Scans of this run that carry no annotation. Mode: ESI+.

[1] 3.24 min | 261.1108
strong (>30%): 261.1136
medium (5-30%): 243.1179
weak (<5%): 98.9831 144.1415 159.1225 184.1422 191.0581 196.1308 226.1801 236.0552 242.1425 243.1453 247.0828 259.0468

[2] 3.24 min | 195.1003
strong (>30%): 195.0965
medium (5-30%): 105.0646 149.0831 149.1042 150.1017 182.8333

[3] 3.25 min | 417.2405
strong (>30%): 89.0298 133.0914 134.0851 166.0905 177.1054 222.1447 233.0726
medium (5-30%): 85.0664 135.0909 178.0662 221.1290 225.0154 285.0579 399.2350

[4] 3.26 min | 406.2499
strong (>30%): 89.0628 133.0886 233.0741 234.0891
medium (5-30%): 133.0500 163.0794 169.0914 177.0949 177.1087 183.0238 291.1035 338.1761 351.1894 361.0613

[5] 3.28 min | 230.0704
strong (>30%): 105.0342 149.0594 150.0610 215.0217 230.0677
medium (5-30%): 106.0390 160.9936 178.9991 197.0123 207.0555 211.8262 212.1008 213.0973 225.0683

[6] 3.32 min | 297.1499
strong (>30%): 211.0814 223.0796 237.0891 279.0925 279.1414 285.0637
medium (5-30%): 88.1160 211.0597 234.0801 247.0761 251.0994 261.1249 280.1378 281.1788

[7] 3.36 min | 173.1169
strong (>30%): 109.1029 155.1099 173.1140
medium (5-30%): 99.0759 105.0283 106.0318 109.0785 111.0451 117.0668 119.0647 130.0887 137.0995 143.0775 169.0503

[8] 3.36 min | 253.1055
strong (>30%): 99.0426 109.0614 111.1191 121.0634 123.0795 166.0952 179.0703 229.0321 229.0593 231.2434 236.1190 243.1031 247.0372 247.0831

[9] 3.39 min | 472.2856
strong (>30%): 177.1118 233.0751 261.1076
medium (5-30%): 89.0534 133.0857 221.1384 234.0768 235.0885 249.1522 262.1109 263.1282 265.1234 265.1370 365.0303

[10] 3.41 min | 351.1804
strong (>30%): 235.0941 351.1803
medium (5-30%): 181.0932 199.0606 233.0773 236.0960 237.1620 249.0803 277.1172 293.1394 307.1475 311.1257 315.1732 349.1171

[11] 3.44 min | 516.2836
strong (>30%): 211.1708
medium (5-30%): 109.0896 119.0828 127.0376 135.1160 175.1497 232.1426 233.0798 260.0841 277.1064 305.1350 307.0283 307.1124 516.2765

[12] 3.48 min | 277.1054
strong (>30%): 97.0936 101.0638 111.0321 115.0202 127.0900 171.0909 184.1127 189.1342 190.0926 201.0762 219.0499 231.1767 254.0807 255.1400

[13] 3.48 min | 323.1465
strong (>30%): 323.1454
medium (5-30%): 97.1066 136.9952 159.0979 189.0958 219.0556 231.1886 245.1516 264.0661 299.0900 305.1476 305.2071 307.1386 321.1751

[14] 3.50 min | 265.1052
strong (>30%): 265.1065
weak (<5%): 121.0652 146.0920 179.0717 209.0608 209.1247 220.1579 223.1342 229.0865 229.1191 247.1667 262.1044 262.9306 263.0782

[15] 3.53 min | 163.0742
strong (>30%): 105.0295 122.0481

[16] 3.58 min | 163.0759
strong (>30%): 105.0350 131.0517

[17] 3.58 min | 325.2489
strong (>30%): 307.1616 309.2138 323.2085 325.2477
medium (5-30%): 125.0972 161.1014 179.0748 262.1735 290.1716 307.1900 308.1879 308.2160 321.0372 323.1622

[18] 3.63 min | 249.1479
strong (>30%): 179.9838 186.0927 203.0385 215.0294 217.0635 230.1161 231.1068 231.1397 233.1685 237.0856 241.0746
medium (5-30%): 143.0961 247.1758

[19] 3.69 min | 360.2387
strong (>30%): 163.0746 360.2417
medium (5-30%): 96.0341 100.0357 124.1143 140.1077 142.1251 214.1462 218.1400 246.1550 311.2230 340.2472 358.2178 358.2547

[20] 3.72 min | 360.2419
strong (>30%): 163.0763
medium (5-30%): 100.0416 115.1011 151.0745 155.1109 163.0343 163.1180 164.0568 173.0984 184.1333 240.1633 245.1089 245.1306 285.0765

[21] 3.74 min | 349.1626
strong (>30%): 349.1614
medium (5-30%): 167.0990 171.1173 233.0842 276.1945 289.1459 347.2688
weak (<5%): 160.1375 203.0499 261.0843 268.1563 294.2340 303.2217 312.2183

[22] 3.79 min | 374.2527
strong (>30%): 142.1267 149.0605 164.0883 170.1216 231.1464 273.0702 296.2120 338.2232 356.2181 356.2538 374.2518
medium (5-30%): 185.0958 228.1510 339.1946

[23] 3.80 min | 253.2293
strong (>30%): 109.0972 127.0823 151.1191 192.1436 235.2134 253.2278
medium (5-30%): 149.0528 155.1029 183.1480 224.1320 235.0842 235.1705 236.0649 245.0957

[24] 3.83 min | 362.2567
strong (>30%): 163.0762 173.1217 362.2554
medium (5-30%): 97.1029 105.0316 142.1232 164.0724 172.1328 173.0861 187.1311 196.1365 208.1394 226.1487 244.1524

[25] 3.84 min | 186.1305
strong (>30%): 95.0863 127.0909 150.9388 163.0817 163.1180 164.9764 167.1037 181.1312 181.9356 186.1335

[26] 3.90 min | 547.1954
strong (>30%): 337.1060
medium (5-30%): 233.0811 338.1079

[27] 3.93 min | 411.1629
strong (>30%): 111.0776 113.0941 135.0452 165.0551 186.0807 195.0999 200.1030 204.1266 208.1399 291.1266 315.1973 351.1356 376.1822 409.2564

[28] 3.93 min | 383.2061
strong (>30%): 180.0738 327.1800 350.2393 365.1984 381.2058 383.2097
medium (5-30%): 209.0647 221.0836 256.1603 259.1323 262.1229 303.1876 305.1275 362.6545

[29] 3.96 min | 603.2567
strong (>30%): 365.1362
medium (5-30%): 261.1086 366.1366 367.1448

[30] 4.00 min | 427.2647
strong (>30%): 427.2631
medium (5-30%): 109.0825 163.0767 179.1007 185.1713 209.0308 223.0687 233.0811 377.1779 425.0956 425.1495 425.2195 425.2522 425.3043

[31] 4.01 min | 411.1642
strong (>30%): 411.1649
medium (5-30%): 107.0609 192.1315 210.1083 217.1549 233.0783 235.1394 307.1515 351.1220 351.1543 359.2088 375.2084 409.2397 409.2719

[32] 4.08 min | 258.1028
strong (>30%): 105.0329 163.0710 164.0801 179.0005 191.0650 215.0237 240.1019 240.1317 258.1042
medium (5-30%): 160.9867 162.9449 197.0155 209.0726 241.1363

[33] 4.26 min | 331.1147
strong (>30%): 331.1134
medium (5-30%): 149.0622
weak (<5%): 105.0390 139.1131 188.1033 285.2229 289.1262 293.2162 294.2191 311.1739 315.1409 319.0986 329.1833 329.2411

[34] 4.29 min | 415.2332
strong (>30%): 125.0964 227.1271 261.1067
medium (5-30%): 97.0897 149.0672 175.0845 233.0723 235.1396 238.1491 259.1004 260.0912 272.2265 296.1570 413.3175

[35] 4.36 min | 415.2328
strong (>30%): 189.1092 227.1307 228.1299 230.2176 261.1068
medium (5-30%): 125.0999 175.1126 203.0726 261.0691 301.1757 302.2344 351.2575 377.1927 413.2434

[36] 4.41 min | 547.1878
strong (>30%): 337.1044
medium (5-30%): 233.0786 338.1063 339.1068
weak (<5%): 234.0761

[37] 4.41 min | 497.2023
strong (>30%): 261.1102 497.2032
medium (5-30%): 233.0778 259.0889 261.0509 262.1196 377.1404 377.1682 437.1776 438.1366
weak (<5%): 253.1164 253.1874 309.1732 495.1516

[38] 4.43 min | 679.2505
strong (>30%): 337.1078 365.1360
medium (5-30%): 338.1085 349.1941 350.2016 351.1629 351.2116 352.2093 353.2374 365.0577 366.1405 367.2043
weak (<5%): 367.1454

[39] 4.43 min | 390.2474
strong (>30%): 118.0513 390.2443
medium (5-30%): 100.0377 102.0512 109.1029 130.0457 131.0558 149.0262 152.0927 223.0623 275.1994 353.2376 367.1714 388.2516

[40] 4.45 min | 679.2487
strong (>30%): 337.1032 351.2162 365.1371
medium (5-30%): 338.1109 349.1967 352.2242 353.2218 365.2042 366.1414
weak (<5%): 243.1003 367.1796

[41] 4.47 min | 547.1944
strong (>30%): 337.1043
medium (5-30%): 233.0783 234.0801 307.1471 337.0296 338.1001
weak (<5%): 331.1269

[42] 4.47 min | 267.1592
strong (>30%): 83.0427 119.0480 127.1515 207.0165 210.1292 215.1368 215.1902 248.1112 249.0717 249.1456 250.1460 251.1554 265.1332 265.1694

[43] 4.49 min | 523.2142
strong (>30%): 523.2137
medium (5-30%): 261.1096 283.1371 337.1118 344.1472 353.2418 403.1781 463.1989 521.2988 521.3776
weak (<5%): 336.1913 343.1429 464.1491 521.2649

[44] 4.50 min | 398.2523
strong (>30%): 166.1170 194.1150 255.0807 263.1889 305.1284 344.2110 362.2361 363.1770 380.2405 396.2236 396.3228
medium (5-30%): 108.0465 227.1161 344.1729

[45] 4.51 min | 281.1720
strong (>30%): 197.0622 211.0733 225.0950 265.1586
medium (5-30%): 95.0501 118.0765 165.1127 166.0711 171.0725 193.1269 208.0666 212.0710 233.0964 263.1404

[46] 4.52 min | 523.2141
strong (>30%): 93.0709 107.0858 109.1020 172.1205 187.1045 203.0530 261.1129 262.1209 317.1317 365.1453 520.3265 520.3881 521.2951 521.3294

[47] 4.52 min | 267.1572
strong (>30%): 249.1494 267.1556
medium (5-30%): 127.0756 149.1301 151.0697 166.0914 203.1467 210.1210 233.1442 249.1127 249.1866 250.1828 251.1120 251.1990

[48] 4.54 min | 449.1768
strong (>30%): 449.1787
medium (5-30%): 121.0603 155.0722 193.1177 198.1133 229.0724 233.0716 249.0661 249.1101 254.1499 261.1057 264.1980 277.1112 447.2597

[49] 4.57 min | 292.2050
strong (>30%): 141.0718
medium (5-30%): 94.0730 95.0541 107.0875 125.1006 163.1080 185.0911 191.1334 193.0878 208.0653 231.1444 273.1862 285.1208 290.1741

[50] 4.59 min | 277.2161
strong (>30%): 93.0689 95.0888 105.0357 109.1025 122.0742 135.1169 147.1244 151.1030 175.1440 201.0740 216.1930 233.1248 259.2055 267.1269

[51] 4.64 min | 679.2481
strong (>30%): 337.1051 365.1371
medium (5-30%): 335.2117 338.1058 351.2103 365.0502 365.1944 366.1378 367.1173 367.1869 367.2151
weak (<5%): 367.1670

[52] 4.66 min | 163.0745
strong (>30%): 163.0740
medium (5-30%): 105.0319

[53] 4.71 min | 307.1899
strong (>30%): 233.1500 289.1797 290.1727 307.1862
medium (5-30%): 135.0821 149.0645 149.0857 159.0705 159.1131 163.0791 175.1004 271.1738 290.1864 291.1965

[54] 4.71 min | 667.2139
strong (>30%): 337.0988 353.0989
medium (5-30%): 169.1012 227.1420 287.1711 335.1938 338.1175 353.1917 354.1130 429.1897 489.1977 490.2107 549.2156 609.2430

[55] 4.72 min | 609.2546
strong (>30%): 609.2499
medium (5-30%): 227.1424 261.1067 263.1119 267.1555 295.1597 337.1001 365.1745 366.1465 429.1891 489.2123 549.2279 550.2078 550.2463

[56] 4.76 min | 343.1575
strong (>30%): 163.0746
medium (5-30%): 95.0890 105.0343 135.0467 153.1339 164.0736 175.0790 189.1132 213.0662 293.2200 306.1047 307.1486 324.2267 341.2645

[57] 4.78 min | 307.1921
strong (>30%): 173.1299 289.1780 291.2021
medium (5-30%): 175.1110 191.1224 194.0987 233.0620 235.0248 245.1976 259.1240 261.1758 289.1088 291.1701 291.2177

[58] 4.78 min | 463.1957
strong (>30%): 463.1954
medium (5-30%): 169.0654 170.0793 347.1109
weak (<5%): 170.1545 171.0682 233.0773 251.1341 259.2005 277.2218 292.1880 316.1900 364.2258 461.2472

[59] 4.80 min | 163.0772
strong (>30%): 105.0333 163.0742
medium (5-30%): 105.0185 136.0802

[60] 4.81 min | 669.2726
strong (>30%): 669.2640
medium (5-30%): 227.1495 287.1723 310.1553 337.1011 338.1123 351.2116 353.0936 429.1909 489.1956 549.2319 550.2280 609.2450 666.4480

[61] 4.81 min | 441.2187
strong (>30%): 149.0640 163.0730 173.0802 233.0798
medium (5-30%): 233.0410 234.0852 261.1331 281.1177 379.2238 407.2354 439.1285 439.1898 439.2191 439.2602

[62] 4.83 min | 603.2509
strong (>30%): 293.2112 333.1966 365.1343 366.1429
medium (5-30%): 121.0989 189.1162 261.0309 275.1994 293.1826 294.2094 355.1992 355.2498 367.1848 601.3439

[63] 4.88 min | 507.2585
strong (>30%): 261.1136 262.1157
medium (5-30%): 223.0952 233.0765 238.0329 239.1187 267.1578 277.1667 297.1465 319.1628 505.2392 505.2847 505.3203 505.3548

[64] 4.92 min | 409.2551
strong (>30%): 409.2553
weak (<5%): 111.0612 125.0622 149.0621 163.0756 275.2188 280.1756 293.2304 295.1280 371.2763 389.3168 393.2845 407.1279 407.2549

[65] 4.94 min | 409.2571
strong (>30%): 409.2574
medium (5-30%): 168.0695 169.1297 407.2387
weak (<5%): 166.1435 181.1223 217.1524 229.0733 241.1428 349.1092 372.2841 373.2618 393.2689 395.1679

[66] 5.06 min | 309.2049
strong (>30%): 95.0849 137.0969 151.1127 275.2072 291.1980 292.2081 293.2034
medium (5-30%): 93.0678 134.0988 165.0808 177.1090 179.1021 211.1260 291.1398

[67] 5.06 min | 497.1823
strong (>30%): 497.1790
medium (5-30%): 233.0662 261.1061 291.1577
weak (<5%): 154.1218 195.0927 239.1177 259.1784 338.2412 461.3075 479.3080 494.2991 495.2802 495.3675

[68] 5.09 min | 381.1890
strong (>30%): 365.2280 381.1852
medium (5-30%): 105.0327 165.1178 167.1075 179.1091 227.1050 229.0808 240.1179 317.2130 357.1927 362.2826 379.0883 379.1275

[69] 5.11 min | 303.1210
strong (>30%): 303.1215
medium (5-30%): 168.0748 171.0398 209.1039 210.1250 249.0725 249.1850
weak (<5%): 167.1470 209.2014 241.1612 248.2041 251.1307 257.1045 282.1088

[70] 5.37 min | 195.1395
strong (>30%): 107.0856 195.1406
medium (5-30%): 91.0520 96.0490 97.0674 107.0666 113.0601 113.0983 133.1040 135.1119 139.1117 149.1360 177.1272 178.1081

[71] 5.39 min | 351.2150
strong (>30%): 207.0936 239.1266
medium (5-30%): 151.0989 161.0533 175.0495 183.2103 199.0783 208.1042 221.1203 251.2123 333.1984 335.2095 349.1655 349.2133

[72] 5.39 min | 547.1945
strong (>30%): 337.1045
medium (5-30%): 233.0817 338.1034
weak (<5%): 339.1206

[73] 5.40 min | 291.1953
strong (>30%): 95.0482 105.0729 121.1068 131.0844 139.0817 165.0923 165.1273 177.1250 181.1620 193.1617 194.1338 207.1377 223.1380 275.1729

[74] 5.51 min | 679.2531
strong (>30%): 337.1025 365.1346
medium (5-30%): 338.1080 363.1294 366.1366 367.2037

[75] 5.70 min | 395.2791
strong (>30%): 245.0743 393.2545 395.2791
medium (5-30%): 105.0349 111.1147 125.0847 141.1031 179.0915 181.0874 225.1298 233.1387 234.1655 393.2048 393.3540

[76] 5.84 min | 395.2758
strong (>30%): 395.2733
medium (5-30%): 237.1884 380.3058
weak (<5%): 95.0886 146.1097 191.0720 203.1002 217.1647 303.0536 335.2679 363.3349 393.1247 393.2686 393.3470

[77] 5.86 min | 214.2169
strong (>30%): 214.2146
medium (5-30%): 88.0848 95.0809 107.0866 133.0607 141.0841 156.0816 159.0992 174.9945 197.1256
weak (<5%): 125.0929 186.1571 195.1430

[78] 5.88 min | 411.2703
strong (>30%): 295.1503 411.2708
medium (5-30%): 296.1493
weak (<5%): 169.0500 241.1008 283.1529 295.0848 393.2657

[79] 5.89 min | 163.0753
strong (>30%): 105.0291 163.0721
medium (5-30%): 149.6610

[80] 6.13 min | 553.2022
strong (>30%): 553.2023
medium (5-30%): 333.0918 431.1659
weak (<5%): 111.0866 149.0606 164.0766 212.1925 293.2148 317.1926 334.1035 362.1301 432.1689 537.3391 551.3080

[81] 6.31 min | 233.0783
strong (>30%): 233.0776
medium (5-30%): 107.0853
weak (<5%): 111.1182 136.1216

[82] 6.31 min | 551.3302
strong (>30%): 177.1111 551.3287
medium (5-30%): 133.0883 165.0888 199.1280 221.1257 233.0700 254.2136 265.1584 271.1473 291.2358 335.2560 548.8498 549.3316

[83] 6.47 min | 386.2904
strong (>30%): 130.0511 148.0600 386.2856
medium (5-30%): 109.1048 121.1036 123.1202 130.0078 133.0873 177.1196 179.1138 209.1615 239.2416 247.0723 265.1488

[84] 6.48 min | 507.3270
strong (>30%): 507.3279
medium (5-30%): 133.0835 207.0995 249.1532 319.2234 327.2111 505.2839
weak (<5%): 177.1079 178.1197 243.1220 283.1795 403.2481 461.2965 505.3436

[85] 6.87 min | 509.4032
strong (>30%): 133.0856 327.1993
medium (5-30%): 89.0616 117.0896 177.0791 177.1136 195.0919 221.1101 239.1436 283.1571 283.1819 315.2924 328.2049 507.3287

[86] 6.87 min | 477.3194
strong (>30%): 247.1289 317.2127 335.2195 477.3183
medium (5-30%): 95.0688 133.0854 153.0891 163.0841 183.0915 197.2111 219.1099 283.1855 318.2107 376.2911

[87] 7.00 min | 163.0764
strong (>30%): 163.0729
medium (5-30%): 91.0547 105.0305 106.0450
weak (<5%): 106.9194 127.9633

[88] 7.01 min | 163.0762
strong (>30%): 105.0347 163.0734
medium (5-30%): 106.0373
weak (<5%): 106.4249

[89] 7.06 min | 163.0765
strong (>30%): 163.0777
medium (5-30%): 104.9710 105.0038 105.0333

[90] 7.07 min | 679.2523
strong (>30%): 337.1022 365.1368 366.1420
medium (5-30%): 247.1316 338.1137 367.1456 677.4754
weak (<5%): 195.1049 243.0958

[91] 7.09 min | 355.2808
strong (>30%): 353.2664 355.2783
medium (5-30%): 95.0832 173.0660 207.0675 225.0648 226.0856 309.2938 331.3001 353.1875
weak (<5%): 149.0979 170.1214 211.1283 227.1548

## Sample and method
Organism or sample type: Homo sapiens
MS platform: maXis
Method: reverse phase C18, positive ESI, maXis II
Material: skin swab
Extract: 80% methanol
Clinical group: deceased
Treatment: decomposition of donor body outdoors
Project: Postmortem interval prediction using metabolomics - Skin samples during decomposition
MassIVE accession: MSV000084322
